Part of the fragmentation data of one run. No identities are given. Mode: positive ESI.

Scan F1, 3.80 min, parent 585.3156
strong (>30%): 195.0360
medium (5-30%): 585.3076 524.9825 197.0452 116.9679

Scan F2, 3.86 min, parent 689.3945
strong (>30%): 689.3922 195.0346
medium (5-30%): 671.4748 116.9692

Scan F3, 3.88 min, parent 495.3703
strong (>30%): 495.3682
medium (5-30%): 435.0063 421.3637 417.3543 413.2692 391.0008 374.9970 374.9451
weak (<5%): 435.1735 259.0597 195.0359 55.0588

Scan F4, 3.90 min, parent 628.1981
strong (>30%): 628.1954 371.1010 355.0700
medium (5-30%): 611.1657 593.1577 445.1202 429.0898 341.0184 297.0818 281.0509 266.9992 223.0633 207.0308
weak (<5%): 241.0736

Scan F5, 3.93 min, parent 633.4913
strong (>30%): 633.4916 195.0367 184.0724
medium (5-30%): 571.1876 498.1577 450.1200 375.1096 374.0997 373.1029 359.0622 358.0699 357.0693 344.0167 116.9664
weak (<5%): 616.5033

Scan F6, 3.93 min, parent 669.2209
strong (>30%): 636.0129 635.0045
medium (5-30%): 618.0051 441.9928
weak (<5%): 59.0702

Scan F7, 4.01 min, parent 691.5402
strong (>30%): 691.5419 184.0729
medium (5-30%): 618.3171
weak (<5%): 673.5215

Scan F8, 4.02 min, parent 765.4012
strong (>30%): 748.3715
medium (5-30%): 765.4018 748.4191 542.2048
weak (<5%): 542.2391

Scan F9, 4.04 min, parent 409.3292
strong (>30%): 409.3238
medium (5-30%): 392.2980 195.0396 150.0281 149.0203
weak (<5%): 167.0400

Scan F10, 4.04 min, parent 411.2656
strong (>30%): 411.2649 217.0177 175.0147
medium (5-30%): 355.2067 231.0781

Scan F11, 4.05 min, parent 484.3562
strong (>30%): 411.2665
medium (5-30%): 484.3515 467.3218 355.2033 231.0775 175.0151

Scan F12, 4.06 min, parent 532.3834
strong (>30%): 532.3830
medium (5-30%): 403.1992 370.3220 325.3236 325.3083 313.2711 129.0559
weak (<5%): 195.1730 125.0973

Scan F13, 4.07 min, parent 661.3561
strong (>30%): 661.3573 195.0371
medium (5-30%): 116.9678

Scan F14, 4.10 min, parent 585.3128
strong (>30%): 195.0343
medium (5-30%): 585.3071 524.9913 116.9684

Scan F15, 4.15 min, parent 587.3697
strong (>30%): 587.3681 393.2979 195.0365
medium (5-30%): 393.0176 217.0205 116.9675
weak (<5%): 393.0458

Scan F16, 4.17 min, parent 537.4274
strong (>30%): 537.4205
medium (5-30%): 195.0362 59.0649

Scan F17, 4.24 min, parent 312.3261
strong (>30%): 312.3254 118.0870
medium (5-30%): 270.1507
weak (<5%): 195.0348 74.0980

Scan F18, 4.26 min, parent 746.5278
strong (>30%): 220.1766 219.1747
medium (5-30%): 729.4668 163.1127
weak (<5%): 673.4147

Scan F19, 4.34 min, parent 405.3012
strong (>30%): 405.3014 195.0383 149.0255
medium (5-30%): 387.0376 116.9690 113.1365
weak (<5%): 71.0869

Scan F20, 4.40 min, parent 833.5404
strong (>30%): 833.5455
medium (5-30%): 773.4171 704.3859 686.3837 219.1768 184.0786
weak (<5%): 816.5124 803.4931 773.3074 760.4388 742.4442 639.1620 598.3455 542.2867 468.2067 362.1701 356.0655 355.0865 355.0719 281.0539 195.0352 179.1148 163.1065

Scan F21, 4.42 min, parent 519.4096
strong (>30%): 519.4073 501.3761 501.3477
medium (5-30%): 256.9653 177.0516

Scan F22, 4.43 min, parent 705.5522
strong (>30%): 705.5607 184.0731
medium (5-30%): 687.5402 451.3245
weak (<5%): 587.5278

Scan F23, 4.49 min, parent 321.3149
strong (>30%): 321.3150
medium (5-30%): 81.0718
weak (<5%): 303.3133 279.1847 239.0129 238.1566 195.0381 136.9227 123.1157 121.1056 109.0987 97.1066 84.0821 67.0552 55.0566

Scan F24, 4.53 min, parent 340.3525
strong (>30%): 340.3551
medium (5-30%): 323.3205 270.2809 257.1270
weak (<5%): 195.0322 191.1043 136.1192 59.0653 58.0813 57.0705

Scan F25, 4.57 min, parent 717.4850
strong (>30%): 717.4940
medium (5-30%): 699.4918 657.1356 184.0733 59.0632
weak (<5%): 699.5385 613.1104 195.0386 184.0929

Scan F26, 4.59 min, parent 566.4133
strong (>30%): 372.0600 371.0528 195.0346
medium (5-30%): 330.0093 329.0153 196.0395 184.0718 116.9687 104.1077

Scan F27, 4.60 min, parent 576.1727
strong (>30%): 576.1689 520.1075 479.0796 463.0519
medium (5-30%): 481.0529 479.1105 315.0576 299.0209

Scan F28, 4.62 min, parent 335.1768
strong (>30%): 277.1304 271.2040
medium (5-30%): 294.0067 279.1100 256.9626 243.1809 233.9874 223.0564 214.9612 148.8936 59.0636 57.0751

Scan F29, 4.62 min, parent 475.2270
strong (>30%): 475.2234 419.1638
medium (5-30%): 418.1596 414.9520 149.0270 147.1191 147.0172
weak (<5%): 210.9882 148.1260 148.0265

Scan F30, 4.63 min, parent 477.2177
strong (>30%): 417.1591 361.0979 335.1756
medium (5-30%): 305.0355 279.1135 271.2042 223.0520 215.1423 159.0851
weak (<5%): 297.1254 243.1756 241.0684 213.1664 193.0415 147.1174

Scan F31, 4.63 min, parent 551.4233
strong (>30%): 551.4294
medium (5-30%): 430.3737 330.2662 187.1545 157.0990 147.1225 133.1184 107.0867 95.0875
weak (<5%): 145.1088 119.0891

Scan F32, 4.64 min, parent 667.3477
strong (>30%): 622.3157
medium (5-30%): 621.3238 566.2496 510.1880 195.0351
weak (<5%): 509.1879 454.1220 279.1170 116.9694

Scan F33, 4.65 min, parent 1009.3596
strong (>30%): 389.0663 371.0557 195.0361
medium (5-30%): 603.0188 195.0533
weak (<5%): 389.0410

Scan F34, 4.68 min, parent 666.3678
strong (>30%): 666.3682 621.3107
medium (5-30%): 565.2488 509.1858
weak (<5%): 453.1228 433.1534

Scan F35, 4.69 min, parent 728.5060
strong (>30%): 728.5001 643.2941
medium (5-30%): 687.2348
weak (<5%): 684.2771 108.0821

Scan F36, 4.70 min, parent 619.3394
strong (>30%): 565.2352 453.1218 279.1100
medium (5-30%): 509.2068 433.1576 223.0514

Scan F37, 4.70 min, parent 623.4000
strong (>30%): 567.2532 511.1910 510.1880
medium (5-30%): 621.3439 566.2494 509.1846 455.1283 454.1258 453.1219 435.1582 434.1566 337.1833 336.1808 335.1774 281.1204 280.1179 279.1146 273.2122 272.2091 271.2058 225.0576 224.0552 223.0521
weak (<5%): 399.0650 398.0630 216.1469 215.1430

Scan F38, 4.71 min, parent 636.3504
strong (>30%): 623.3193 621.3204 511.1900 455.1319 454.1306 435.1591 280.1187 224.0571 223.0523
medium (5-30%): 618.0018 567.2467 565.2475 510.2038 509.1800 433.1503 299.1302 297.1255 281.1165 279.1161 273.2108 244.9957 241.0638 225.0592 217.1496 216.1453 215.1441 205.0408 147.1160

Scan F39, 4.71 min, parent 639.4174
strong (>30%): 622.3124 566.2501 510.1879
medium (5-30%): 623.3698 621.3087 565.2464 509.1846 454.1262 453.1224 336.1807 335.1771 280.1178 279.1148 272.2094 223.0523
weak (<5%): 620.3403 271.2054 224.0556

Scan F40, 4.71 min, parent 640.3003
strong (>30%): 623.3157
medium (5-30%): 622.3105 567.2530 566.2511 511.1912 510.1894 454.1265
weak (<5%): 509.1874 455.1287 280.1192 223.0526

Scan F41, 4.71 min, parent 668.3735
strong (>30%): 668.3719 627.3177 623.3159
medium (5-30%): 666.2746 645.3341 622.3115 567.2537 511.1915 510.1847 455.1275 223.0551
weak (<5%): 454.1266 279.1152

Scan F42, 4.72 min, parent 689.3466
strong (>30%): 689.3467
medium (5-30%): 627.3172 621.3083 69.0469
weak (<5%): 629.3433

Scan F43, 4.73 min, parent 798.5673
strong (>30%): 798.5585 780.5490
medium (5-30%): 184.0745
weak (<5%): 796.0095 621.3184 621.2911 453.1184

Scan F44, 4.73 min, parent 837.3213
strong (>30%): 837.3179 643.2904
medium (5-30%): 217.0182

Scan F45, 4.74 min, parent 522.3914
strong (>30%): 522.3915 350.3764
medium (5-30%): 504.3820 368.3880
weak (<5%): 520.7311 504.3691 487.3748 479.3510 448.3621 445.1319 350.4045 350.2797 341.0209 207.0344 155.0104 104.1105 84.0841

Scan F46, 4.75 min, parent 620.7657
strong (>30%): 565.2474 509.1851 453.1242
medium (5-30%): 433.1528 397.0587 335.1771 279.1162 271.2068 223.0526
weak (<5%): 215.1414

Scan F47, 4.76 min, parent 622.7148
strong (>30%): 566.2506 510.1884 509.1849
medium (5-30%): 565.2473 454.1256 453.1224 434.1573 433.1543 398.0625 397.0601 336.1810 335.1776 280.1184 279.1147 272.2093 271.2058 224.0553 223.0517
weak (<5%): 620.3392 241.0625 216.1462 215.1433

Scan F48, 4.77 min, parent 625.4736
strong (>30%): 565.2471 509.1862
medium (5-30%): 569.2594 568.2533 513.1957 512.1913 453.1244 335.1779 279.1140 223.0528
weak (<5%): 511.1899 456.1282 271.2039 215.1425

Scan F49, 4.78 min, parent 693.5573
strong (>30%): 693.5475 184.0741
medium (5-30%): 621.3120 509.1902 185.0768
weak (<5%): 675.5258 675.4781 633.4077 621.3582 565.2510 509.1722 335.1805 279.1159 223.0524 186.0769 73.0823

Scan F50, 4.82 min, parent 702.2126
strong (>30%): 702.2131 445.1204 429.0869 371.1012 355.0706
medium (5-30%): 667.1731 519.1409 341.0185 297.0815 281.0508 267.0004 223.0640
weak (<5%): 700.0122 685.1960 651.1289 463.1295 315.0953 207.0320 184.0738 73.0495

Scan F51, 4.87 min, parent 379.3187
strong (>30%): 379.3160 149.0238
medium (5-30%): 318.9763 261.1472 214.9538 196.9595 195.0381 101.0614 71.0877
weak (<5%): 249.0735 217.0158 113.1319 59.0679 57.0760

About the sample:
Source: Homo sapiens
Method: QTOF positive mode
Material: plasma
Project: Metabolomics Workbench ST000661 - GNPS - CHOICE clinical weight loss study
